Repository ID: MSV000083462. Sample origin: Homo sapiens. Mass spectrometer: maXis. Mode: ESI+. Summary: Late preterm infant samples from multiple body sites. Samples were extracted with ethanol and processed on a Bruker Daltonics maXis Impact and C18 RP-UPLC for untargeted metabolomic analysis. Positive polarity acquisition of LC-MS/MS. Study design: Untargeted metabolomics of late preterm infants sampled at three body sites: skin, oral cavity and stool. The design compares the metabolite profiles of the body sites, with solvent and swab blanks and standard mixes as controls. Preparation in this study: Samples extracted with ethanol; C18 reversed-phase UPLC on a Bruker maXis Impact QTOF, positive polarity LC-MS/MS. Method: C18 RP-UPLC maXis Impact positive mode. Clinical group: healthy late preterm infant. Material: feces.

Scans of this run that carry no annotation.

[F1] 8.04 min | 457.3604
mass/charge    Int. (%)
=============================
133.1043       3
175.1527       4
193.1612       5
215.1470       3
403.3402       3
421.3541       22
422.3554       7
437.3501       12
439.3635       9
440.3692       4
455.3575       68
457.3580       100

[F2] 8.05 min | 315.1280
mass/charge    Int. (%)
=============================
105.0353       38
106.0395       4
149.0621       100
150.0661       11

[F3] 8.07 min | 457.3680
mass/charge    Int. (%)
=============================
123.1195       4
147.1240       4
149.0640       4
149.1360       4
175.1505       6
187.1459       5
215.1466       8
233.1557       5
265.1974       4
283.2101       6
403.3404       6
421.3530       61
422.3578       23
423.3570       5
437.3493       18
438.3502       6
439.3625       24
440.3680       6
455.3569       100

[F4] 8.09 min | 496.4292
mass/charge    Int. (%)
=============================
71.0871        5
89.0617        19
133.0878       29
163.1168       6
177.1159       18
184.0762       11
251.0340       9
261.1106       4
269.1404       8
283.1761       9
329.0893       11
365.2021       14
383.1424       6
385.1505       37
386.1502       6
393.1967       7
430.3477       5
439.1978       26
440.2030       4
441.2170       100
442.2213       23
479.3923       5
493.3385       29
494.3326       11
494.5797       13

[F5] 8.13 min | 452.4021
mass/charge    Int. (%)
=============================
89.0608        41
133.0898       51
239.1525       40
395.3749       18
417.3356       36
435.3636       20
449.3135       100
450.3100       57

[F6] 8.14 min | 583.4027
mass/charge    Int. (%)
=============================
117.0929       2
133.0876       1
163.0753       1
175.1338       2
233.1788       1
331.2152       1
337.1167       1
389.2619       1
447.3025       2
505.3397       1
558.0231       1
563.3828       1
580.4017       2
580.8932       1
581.3001       2
581.3930       2
583.4031       100

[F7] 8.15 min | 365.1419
mass/charge    Int. (%)
=============================
243.1032       3
365.1414       100

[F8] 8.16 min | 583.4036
mass/charge    Int. (%)
=============================
117.0927       4
157.1232       1
175.1361       1
233.1807       1
267.0539       1
267.1618       1
313.2020       1
331.2140       1
371.2465       1
389.2558       3
447.2999       2
448.2967       1
505.3450       2
506.3449       1
558.0226       1
563.3847       2
580.3925       2
580.9000       3
581.3717       1
583.4030       100

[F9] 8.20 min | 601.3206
mass/charge    Int. (%)
=============================
177.0315       2
179.0710       12
259.0385       11
315.1017       35
316.1046       4
365.1423       4
443.1848       3
445.2072       2
471.1835       10
499.2512       9
500.2542       2
501.2652       4
527.2454       14
528.2485       4
545.2575       16
546.2598       4
599.4217       2
599.4551       2
601.3204       100

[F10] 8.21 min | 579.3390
mass/charge    Int. (%)
=============================
152.9975       5
162.9822       6
180.9925       42
199.0024       8
216.9928       7
219.0081       8
235.0040       28
237.0562       8
244.9883       16
262.9988       100
264.0021       8
281.0099       4
319.0627       12
375.1254       5
393.1365       6
449.1999       8

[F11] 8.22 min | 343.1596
mass/charge    Int. (%)
=============================
105.0353       100
106.0387       8
163.0775       83
164.0814       12

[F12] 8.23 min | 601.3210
mass/charge    Int. (%)
=============================
177.0316       3
179.0707       14
215.0478       2
259.0379       16
315.1015       41
316.1047       5
371.1272       2
427.1912       2
443.1872       4
445.2022       2
471.1833       11
472.1851       2
499.2506       11
500.2555       3
501.2658       5
527.2457       17
528.2501       5
545.2566       15
546.2609       5
601.3207       100

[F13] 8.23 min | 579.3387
mass/charge    Int. (%)
=============================
152.9973       7
162.9822       8
180.9923       48
199.0029       10
216.9927       8
219.0084       9
235.0033       36
237.0563       9
244.9881       22
262.9989       100
264.0022       9
319.0621       15
375.1256       5
393.1363       6
449.2021       6

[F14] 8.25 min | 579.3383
mass/charge    Int. (%)
=============================
152.9971       8
162.9816       9
180.9923       48
199.0032       11
216.9932       9
219.0078       10
235.0035       37
237.0559       8
244.9877       21
262.9989       100
264.0022       10
281.0095       4
291.0674       4
319.0627       14
375.1265       5
393.1363       5
449.2017       6

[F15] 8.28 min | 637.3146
mass/charge    Int. (%)
=============================
147.1187       8
239.0498       4
337.0278       25
393.0921       35
394.0954       6
469.1254       6
525.1880       32
526.1915       8
581.2515       100
582.2547       33
583.2583       6
637.3151       41

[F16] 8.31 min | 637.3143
mass/charge    Int. (%)
=============================
147.1188       8
239.0500       5
337.0277       29
393.0915       38
394.0947       6
469.1230       6
525.1881       35
526.1905       8
581.2509       100
582.2545       33
583.2573       5
637.3151       36

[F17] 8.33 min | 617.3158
mass/charge    Int. (%)
=============================
125.9935       5
167.0705       4
179.0707       7
195.0638       4
259.0371       12
269.1400       23
269.9380       5
275.0325       6
287.9512       7
289.9464       7
291.9415       4
311.9522       5
315.1001       30
331.0959       6
331.9579       13
333.1124       4
351.9634       10
353.9579       7
373.9681       5
389.1749       10
393.9763       23
413.9808       17
415.9761       14
455.9926       21
457.9895       8
476.0003       23
477.9956       39
487.1767       6
540.0125       100
543.2411       7
558.0255       38
561.2501       9
613.9260       7
614.4358       6
615.4459       4
617.3147       86

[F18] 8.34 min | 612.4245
mass/charge    Int. (%)
=============================
99.0099        1
99.0841        1
117.0919       4
155.0741       1
175.1365       2
179.0706       1
180.9930       6
186.1245       1
189.0435       1
199.0020       1
227.0976       1
259.0386       2
260.9573       1
269.1394       4
275.0292       2
283.2668       1
293.1123       1
315.0998       4
333.1097       1
353.0689       1
389.1762       2
389.2500       1
409.1290       1
447.2939       1
465.1978       1
487.1788       2
505.3407       1
543.2449       1
561.2511       3
595.3326       1
609.3499       3
609.4153       2
610.3517       3
610.4122       2
612.4222       100

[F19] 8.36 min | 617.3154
mass/charge    Int. (%)
=============================
125.9920       4
167.0702       5
179.0700       13
195.0660       4
259.0365       16
269.1402       29
270.1429       5
275.0356       5
289.9487       6
315.1014       34
316.1032       4
331.0986       9
331.9571       8
333.1111       6
333.9524       4
351.1483       4
351.9657       6
353.9597       4
389.1745       14
393.9745       19
395.9709       4
413.9785       10
415.9776       14
455.9935       18
457.9886       4
476.0002       20
477.9950       34
487.1783       4
515.2434       4
540.0133       90
558.0245       34
561.2532       11
613.9260       10
614.4225       6
615.4373       4
617.3143       100

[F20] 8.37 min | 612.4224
mass/charge    Int. (%)
=============================
99.0089        2
99.0837        1
117.0936       3
155.0736       1
173.0846       1
175.1354       2
179.0709       2
180.9903       5
186.1272       1
209.0606       1
259.0382       1
265.1253       2
269.1448       2
283.2675       2
313.1987       1
315.0941       2
331.1007       1
331.2125       1
389.1731       2
389.2557       1
409.1323       1
417.2442       1
447.2924       1
465.1895       1
505.3397       1
543.2402       1
561.2549       1
563.3856       1
609.3457       4
609.4111       2
609.9245       1
610.3477       2
612.4234       100

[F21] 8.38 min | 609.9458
mass/charge    Int. (%)
=============================
97.1040        11
99.0104        20
117.0930       100
133.0864       11
157.1042       26
175.1338       47
180.9918       37
186.1277       18
198.9984       11
209.0602       30
215.1279       11
233.1784       37
253.0533       11
255.1552       13
265.1230       11
283.2662       39
313.2079       15
331.2128       32
371.2465       14
389.2562       40
447.2933       33
505.3387       29
506.3495       13
563.3907       33
607.3126       11
607.4223       20
608.4242       13

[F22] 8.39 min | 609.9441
mass/charge    Int. (%)
=============================
81.0324        23
99.0103        24
115.0765       35
117.0933       63
152.9956       17
155.0755       18
157.1063       37
175.1344       59
180.9908       100
199.0046       20
209.0602       18
215.1299       18
233.1762       36
265.1234       20
283.2670       18
291.2191       18
313.2011       31
331.2156       17
337.1076       31
389.2580       59
409.1300       19
445.2816       20
447.2985       46
505.3468       54
506.3503       25
563.3859       39
564.3935       26
607.4299       27
608.3658       18
608.4128       17

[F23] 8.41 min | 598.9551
mass/charge    Int. (%)
=============================
81.0317        11
89.0629        19
99.0088        31
99.0817        15
115.0760       22
117.0931       100
118.0957       11
133.0876       28
157.1070       19
157.1248       15
175.1336       44
177.1143       16
179.0699       15
180.9920       44
186.1278       12
199.0037       17
233.1775       28
255.1583       17
262.9963       11
313.2010       31
315.1013       36
331.2135       19
365.1399       20
371.2430       17
389.2564       58
390.2637       13
447.3003       56
471.1794       11
499.2505       12
501.2661       11
505.3404       47
527.2505       24
545.2543       36
561.3744       13
563.3850       43
597.4006       16

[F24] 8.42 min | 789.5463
mass/charge    Int. (%)
=============================
133.0883       1
184.0750       6
309.2817       3
310.2872       5
311.2901       1
337.1134       3
338.1117       1
365.1426       1
445.2315       1
551.3297       3
552.3315       1
786.4594       1
786.5547       1
787.4791       1
787.5458       1
789.5439       100

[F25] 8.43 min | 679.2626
mass/charge    Int. (%)
=============================
337.1085       51
338.1127       12
365.1408       100
366.1449       26

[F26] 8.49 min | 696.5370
mass/charge    Int. (%)
=============================
309.2833       100
310.2873       20

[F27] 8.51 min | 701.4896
mass/charge    Int. (%)
=============================
184.0335       2
184.0750       26
309.2800       2
310.2881       2
365.1395       4
698.4852       3
699.3928       3
699.4404       3
701.4889       100

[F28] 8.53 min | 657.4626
mass/charge    Int. (%)
=============================
310.2984       2
311.2800       2
611.4167       1
654.3702       1
655.4470       2
657.4646       100

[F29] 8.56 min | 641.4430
mass/charge    Int. (%)
=============================
95.0895        1
117.0925       3
157.1059       1
175.1344       2
176.1397       1
233.1724       1
283.2671       1
297.2801       1
305.1626       1
313.1981       1
325.2043       5
326.2022       1
331.2129       2
337.1074       5
371.2419       1
389.2538       1
429.2857       1
447.2983       1
487.3325       1
505.3362       1
563.3781       1
621.4247       1
638.3949       1
638.4396       1
638.9386       1
639.4447       2
641.4442       100

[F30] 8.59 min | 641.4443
mass/charge    Int. (%)
=============================
59.0528        1
81.0334        1
99.0811        1
117.0925       4
157.1078       1
157.1221       1
175.1349       2
186.1260       1
233.1796       1
291.2211       1
297.2832       2
313.1997       1
325.2038       2
326.2097       1
331.2197       1
337.1102       2
371.2430       1
389.2542       2
447.2987       3
503.3278       1
505.3443       2
506.3493       1
561.3702       1
563.3877       1
621.4279       1
622.4185       1
638.4359       1
638.9365       1
639.3387       1
639.4444       1
641.4442       100

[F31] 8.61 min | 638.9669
mass/charge    Int. (%)
=============================
87.0469        18
99.0830        16
108.0890       16
115.0772       15
117.0930       100
133.0883       18
157.1073       53
175.1360       90
176.1387       15
186.1255       46
233.1758       34
291.2217       15
297.2863       18
309.2820       14
313.2036       20
325.2002       65
331.2119       30
337.1073       77
371.2398       14
389.2546       54
447.2973       77
448.3054       21
505.3395       48
506.3411       18
563.3799       61
621.4272       48
622.4265       18
637.3685       22

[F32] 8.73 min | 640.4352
mass/charge    Int. (%)
=============================
97.0629        1
115.0766       6
117.0946       2
157.1277       1
165.0309       2
177.1182       1
253.1429       1
311.1844       1
325.2044       9
326.2067       1
329.1985       1
337.1054       6
338.1196       2
389.2534       1
448.3036       1
563.3768       1
621.4301       2
637.3774       2
637.4399       1
638.4277       1
638.4650       1
640.4359       100

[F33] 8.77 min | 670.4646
mass/charge    Int. (%)
=============================
59.0533        1
117.0923       3
157.1064       1
175.1337       4
186.1296       1
233.1761       1
255.1569       1
283.2718       1
313.1996       1
325.2057       1
331.2166       1
365.1427       2
366.1431       1
371.2524       1
389.2553       2
390.2575       1
429.2889       1
447.3062       1
448.3021       1
503.3285       1
505.3392       3
563.3809       2
603.4189       1
621.4325       1
622.4225       1
623.4303       1
667.3984       1
667.4497       1
667.5300       2
668.5312       1
670.4658       100

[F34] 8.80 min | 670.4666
mass/charge    Int. (%)
=============================
117.0928       4
157.1069       1
157.1232       1
175.1365       3
186.1266       1
215.1468       1
233.1761       2
255.1622       1
291.2178       1
313.2056       1
325.2042       1
331.2132       1
365.1425       1
371.2447       1
389.2549       2
447.2991       3
505.3423       2
506.3503       1
563.3852       2
564.3855       1
621.4309       2
622.4355       1
631.1722       1
632.1703       1
667.4526       1
667.5186       1
668.5253       1
670.4664       100

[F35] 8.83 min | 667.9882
mass/charge    Int. (%)
=============================
81.0323        15
115.0780       16
117.0925       100
157.1067       34
157.1238       29
175.1347       86
186.1255       19
215.1485       14
233.1771       38
255.1594       12
291.2205       22
313.2039       24
325.2001       14
331.2116       34
365.1423       11
371.2459       15
389.2567       60
390.2596       16
407.2083       17
429.2860       12
447.2980       72
448.3015       14
503.3208       13
505.3400       55
506.3428       15
545.3730       12
561.3713       12
563.3774       59
564.3852       16
619.4120       11
621.4312       38
622.4327       15
631.1705       27
665.5035       12

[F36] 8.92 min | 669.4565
mass/charge    Int. (%)
=============================
99.0821        1
115.0774       9
117.0918       4
169.0157       2
173.1156       1
175.1314       1
177.1167       1
185.1167       1
187.0283       2
197.0097       2
215.0209       1
233.0276       1
253.0755       1
289.0898       1
311.1802       1
325.2025       1
329.1982       1
331.2101       1
365.1396       1
366.1445       1
387.2415       1
389.2535       2
445.2885       3
447.2990       3
503.3219       1
505.3400       2
525.5113       1
563.3815       3
619.4114       1
619.9122       1
621.4230       2
631.1917       1
666.7471       2
667.0909       1
667.4343       2
669.4568       100

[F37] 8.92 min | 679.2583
mass/charge    Int. (%)
=============================
337.1085       51
338.1127       10
365.1398       100
366.1432       19

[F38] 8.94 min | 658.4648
mass/charge    Int. (%)
=============================
81.0336        5
87.0460        4
97.0642        10
99.0827        10
101.0584       5
115.0762       100
117.0924       16
133.0860       8
156.0966       5
157.1242       12
173.1180       10
175.1350       6
185.1197       8
213.1123       5
233.1744       6
271.1928       8
305.1629       5
311.1850       9
329.1972       11
337.1061       5
369.2319       12
387.2413       30
388.2489       7
389.2506       7
445.2796       21
446.2822       5
447.2924       12
503.3270       14
505.3431       5
561.3638       9
621.4150       8
655.4428       81
655.5132       6
655.9453       53
656.4467       27
656.9432       6

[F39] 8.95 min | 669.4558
mass/charge    Int. (%)
=============================
115.0766       7
117.0922       1
141.0198       1
151.0077       2
157.1241       1
169.0171       4
175.1315       2
185.1191       1
187.0259       2
197.0101       5
215.0224       4
225.0793       1
233.0336       2
289.0954       1
325.1994       3
345.1553       1
365.1396       3
387.2382       2
445.2812       2
447.3020       2
459.3261       1
525.5094       2
572.1514       1
603.1740       1
619.4127       1
619.9068       1
621.4279       2
631.1730       11
632.1708       5
633.1660       2
649.1814       2
666.4960       1
666.7547       2
667.0898       3
667.4371       2
669.4577       100

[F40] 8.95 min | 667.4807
mass/charge    Int. (%)
=============================
97.0667        11
115.0787       54
117.0921       17
156.0994       14
169.0148       30
173.1176       18
175.1356       10
178.9973       13
185.1194       19
187.0260       11
197.0091       35
215.0199       29
253.0781       13
271.0780       10
325.2002       21
365.1404       44
366.1403       10
387.2372       28
445.2769       11
505.3405       12
524.5084       27
525.5146       24
603.1732       14
619.4072       12
631.1716       100
632.1769       42
633.1779       27
640.1891       14
649.1807       19
663.9507       11
664.4670       25
665.3843       11
665.4271       14
665.5065       30
